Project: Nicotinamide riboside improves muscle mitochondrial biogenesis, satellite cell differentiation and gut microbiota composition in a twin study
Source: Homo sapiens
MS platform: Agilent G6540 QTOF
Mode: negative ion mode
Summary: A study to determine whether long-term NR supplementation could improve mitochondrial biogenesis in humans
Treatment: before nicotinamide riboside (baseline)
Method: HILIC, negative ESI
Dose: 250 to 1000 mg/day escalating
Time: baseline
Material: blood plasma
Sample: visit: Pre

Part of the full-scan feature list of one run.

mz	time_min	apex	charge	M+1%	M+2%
274.994	5.46	8.8e2	-	-	-
460.998	5.46	8.7e2	-	-	-
456.989	5.46	8.4e2	-	-	-
503.000	5.47	1.0e3	-	-	-
553.009	5.48	8.5e2	-	-	-
268.986	5.50	1.2e3	-	-	-
568.998	5.50	8.7e2	-	-	-
564.994	5.51	1.2e3	-	-	-
191.995	5.51	1.1e3	-	-	-
543.001	5.51	1.1e3	-	-	-
338.994	5.52	1.0e3	-	-	-
264.995	5.53	8.5e2	-	-	-
400.989	5.55	8.6e2	-	-	-
546.998	5.56	8.7e2	-	-	-
696.995	5.59	8.1e2	-	-	-
462.995	5.62	9.8e2	-	-	-
384.935	5.63	1.2e3	-	-	-
588.897	5.63	1.1e3	-	-	-
552.993	5.63	8.5e2	-	-	-
487.001	5.65	8.7e2	-	-	-
500.992	5.65	8.3e2	-	-	-
442.990	5.65	8.3e2	-	-	-
406.992	5.66	8.7e2	-	-	-
584.999	5.66	8.5e2	-	-	-
531.002	5.66	8.1e2	-	-	-
418.994	5.67	9.7e2	-	-	-
384.992	5.67	8.9e2	-	-	-
449.001	5.67	8.4e2	-	-	-
629.000	5.68	8.1e2	-	-	-
713.002	5.69	9.1e2	-	-	-
567.003	5.69	8.4e2	-	-	-
657.006	5.69	8.1e2	-	-	-
548.997	5.70	9.0e2	-	-	-
456.996	5.70	8.7e2	-	-	-
725.004	5.71	9.8e2	-	-	-
332.995	5.71	9.2e2	-	-	-
242.988	5.71	9.0e2	-	-	-
570.995	5.72	8.6e2	-	-	-
524.996	5.73	9.1e2	-	-	-
390.994	5.73	9.0e2	-	-	-
256.987	5.73	8.5e2	-	-	-
318.985	5.74	1.1e3	-	-	-
438.994	5.74	9.2e2	-	-	-
582.998	5.74	8.7e2	-	-	-
378.995	5.74	8.2e2	-	-	-
402.997	5.75	8.4e2	-	-	-
372.999	5.75	8.3e2	-	-	-
262.995	5.76	1.1e3	-	-	-
322.991	5.77	8.3e2	-	-	-
392.987	5.77	8.2e2	-	-	-
458.991	5.78	1.0e3	-	-	-
538.991	5.78	9.4e2	-	-	-
679.000	5.78	8.8e2	-	-	-
258.998	5.79	1.1e3	-	-	-
530.994	5.79	9.4e2	-	-	-
401.000	5.79	8.6e2	-	-	-
284.997	5.79	8.4e2	-	-	-
456.992	5.80	9.4e2	-	-	-
130.992	5.80	9.4e2	-	-	-
406.996	5.80	9.3e2	-	-	-
469.000	5.80	9.1e2	-	-	-
410.993	5.80	8.9e2	-	-	-
569.000	5.80	8.5e2	-	-	-
528.999	5.80	8.5e2	-	-	-
594.993	5.80	8.3e2	-	-	-
837.012	5.80	8.3e2	-	-	-
484.995	5.81	1.1e3	-	-	-
376.987	5.81	1.0e3	-	-	-
468.993	5.81	1.0e3	-	-	-
444.993	5.81	8.9e2	-	-	-
656.991	5.81	8.8e2	-	-	-
302.992	5.81	8.1e2	-	-	-
562.999	5.82	1.0e3	-	-	-
553.000	5.82	9.0e2	-	-	-
518.992	5.82	9.0e2	-	-	-
436.994	5.82	8.5e2	-	-	-
230.987	5.84	1.1e3	-	-	-
502.998	5.84	1.0e3	-	-	-
486.996	5.84	8.8e2	-	-	-
466.997	5.84	8.3e2	-	-	-
547.001	5.85	9.5e2	-	-	-
318.988	5.88	1.2e3	-	-	-
689.000	5.88	1.1e3	-	-	-
432.996	5.88	1.0e3	-	-	-
438.997	5.88	9.9e2	-	-	-
280.986	5.88	8.2e2	-	-	-
396.995	5.89	1.0e3	-	-	-
572.997	5.89	9.1e2	-	-	-
376.991	5.91	1.0e3	-	-	-
701.000	5.92	8.7e2	-	-	-
416.996	5.92	8.3e2	-	-	-
373.001	5.92	8.3e2	-	-	-
418.987	5.93	1.1e3	-	-	-
558.994	5.93	9.0e2	-	-	-
362.993	5.93	8.5e2	-	-	-
202.997	5.94	1.0e3	-	-	-
394.993	5.94	9.1e2	-	-	-
580.997	5.94	8.5e2	-	-	-
622.991	5.94	8.3e2	-	-	-
825.007	5.94	8.2e2	-	-	-
496.998	5.95	1.2e3	-	-	-
306.998	5.95	9.9e2	-	-	-
530.993	5.95	9.0e2	-	-	-
434.992	5.95	8.3e2	-	-	-
338.997	5.96	1.0e3	-	-	-
510.994	5.96	8.9e2	-	-	-
392.988	5.96	8.8e2	-	-	-
342.992	5.96	8.8e2	-	-	-
368.990	5.97	1.0e3	-	-	-
400.997	5.97	9.3e2	-	-	-
436.989	5.97	8.6e2	-	-	-
729.002	5.97	8.6e2	-	-	-
428.999	5.98	1.0e3	-	-	-
564.996	5.98	9.9e2	-	-	-
566.993	5.98	9.2e2	-	-	-
296.997	5.99	8.2e2	-	-	-
550.998	6.00	9.5e2	-	-	-
526.989	6.00	8.4e2	-	-	-
488.993	6.00	8.2e2	-	-	-
422.997	6.00	8.1e2	-	-	-
584.997	6.01	9.7e2	-	-	-
476.990	6.01	9.7e2	-	-	-
827.009	6.01	9.4e2	-	-	-
226.992	6.01	9.1e2	-	-	-
532.996	6.01	8.9e2	-	-	-
356.996	6.02	1.2e3	-	-	-
505.001	6.02	9.5e2	-	-	-
294.986	6.03	8.2e2	-	-	-
292.990	6.05	9.9e2	-	-	-
627.002	6.05	9.2e2	-	-	-
388.994	6.05	8.8e2	-	-	-
485.003	6.05	8.2e2	-	-	-
600.991	6.05	8.1e2	-	-	-
432.997	6.06	1.1e3	-	-	-
218.989	6.06	1.0e3	-	-	-
482.996	6.06	1.0e3	-	-	-
341.000	6.06	9.8e2	-	-	-
508.992	6.06	8.8e2	-	-	-
250.996	6.06	8.6e2	-	-	-
597.001	6.06	8.5e2	-	-	-
516.999	6.06	8.1e2	-	-	-
693.000	6.07	9.5e2	-	-	-
334.995	6.07	8.9e2	-	-	-
458.996	6.07	8.9e2	-	-	-
436.998	6.07	8.7e2	-	-	-
556.991	6.07	8.5e2	-	-	-
613.001	6.07	8.4e2	-	-	-
468.998	6.08	1.0e3	-	-	-
719.002	6.08	9.9e2	-	-	-
452.998	6.08	9.5e2	-	-	-
344.986	6.09	1.1e3	-	-	-
591.002	6.09	8.2e2	-	-	-
450.994	6.10	9.5e2	-	-	-
434.992	6.11	9.8e2	-	-	-
478.994	6.11	8.9e2	-	-	-
298.995	6.12	8.2e2	-	-	-
406.995	6.14	1.1e3	-	-	-
380.997	6.15	9.8e2	-	-	-
390.996	6.15	9.7e2	-	-	-
559.004	6.15	9.0e2	-	-	-
421.000	6.15	8.7e2	-	-	-
518.991	6.16	8.8e2	-	-	-
426.991	6.16	8.6e2	-	-	-
292.987	6.16	8.3e2	-	-	-
544.994	6.17	1.1e3	-	-	-
322.993	6.17	8.7e2	-	-	-
456.993	6.17	8.5e2	-	-	-
552.994	6.18	9.1e2	-	-	-
364.987	6.18	8.1e2	-	-	-
296.997	6.19	8.4e2	-	-	-
628.998	6.19	8.2e2	-	-	-
300.993	6.20	1.1e3	-	-	-
346.996	6.20	1.1e3	-	-	-
438.999	6.20	9.1e2	-	-	-
299.919	6.20	8.1e2	-	-	-
639.003	6.22	9.4e2	-	-	-
356.990	6.22	8.2e2	-	-	-
484.995	6.23	9.1e2	-	-	-
454.998	6.24	1.0e3	-	-	-
499.003	6.24	1.0e3	-	-	-
733.010	6.24	9.3e2	-	-	-
632.999	6.24	8.3e2	-	-	-
416.998	6.25	1.1e3	-	-	-
466.996	6.25	9.4e2	-	-	-
422.997	6.25	9.4e2	-	-	-
534.995	6.25	8.8e2	-	-	-
546.999	6.25	8.7e2	-	-	-
400.994	6.26	1.0e3	-	-	-
381.099	6.26	1.0e3	-	-	-
307.000	6.26	9.3e2	-	-	-
373.002	6.26	9.2e2	-	-	-
384.993	6.26	9.1e2	-	-	-
392.989	6.26	8.8e2	-	-	-
382.996	6.26	8.8e2	-	-	-
783.011	6.26	8.6e2	-	-	-
368.992	6.26	8.5e2	-	-	-
635.005	6.26	8.1e2	-	-	-
681.003	6.26	8.1e2	-	-	-
440.996	6.27	1.2e3	-	-	-
356.997	6.27	1.1e3	-	-	-
